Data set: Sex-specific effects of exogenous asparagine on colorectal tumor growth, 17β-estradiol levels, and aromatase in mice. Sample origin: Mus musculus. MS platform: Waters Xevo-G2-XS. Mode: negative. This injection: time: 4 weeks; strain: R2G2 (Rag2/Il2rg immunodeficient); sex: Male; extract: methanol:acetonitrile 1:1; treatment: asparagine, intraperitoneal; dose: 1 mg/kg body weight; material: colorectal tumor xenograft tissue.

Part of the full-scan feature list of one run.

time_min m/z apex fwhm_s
10.94 712.989 8.9e2 3
10.96 265.147 4.9e3 7
10.96 714.500 9.6e2 3
11.02 233.151 7.7e2 18
11.02 441.250 8.6e2 45
11.04 231.940 9.0e2 9
11.04 713.488 1.8e3 45
11.04 712.983 1.2e3 47
11.09 714.995 8.1e2 10
11.10 265.147 5.8e3 8
11.11 714.496 1.3e3 30
11.11 724.481 8.6e2 21
11.12 727.503 1.0e3 47
11.12 337.204 1.0e3 33
11.14 265.143 5.7e3 5
11.15 441.247 7.8e2 2
11.16 281.247 2.5e3 30
11.17 279.232 1.2e3 11
11.18 231.940 1.1e3 5
11.24 724.476 7.3e2 4
11.26 701.494 1.3e3 3
11.27 231.940 1.2e3 2
11.27 279.229 1.1e3 4
11.27 724.984 7.4e2 20
11.27 701.486 1.3e3 6
11.30 283.263 1.6e3 9
11.33 265.143 5.3e3 4
11.33 724.483 7.4e2 12
11.33 713.487 1.7e3 22
11.35 233.151 7.8e2 15
11.37 381.229 8.4e2 69
11.37 231.940 1.1e3 4
11.39 724.490 9.2e2 3
11.40 265.147 5.6e3 6
11.40 255.229 2.9e3 25
11.40 397.224 1.8e3 81
11.40 421.223 7.9e2 18
11.41 714.999 7.5e2 23
11.42 712.985 9.8e2 15
11.42 265.143 5.6e3 6
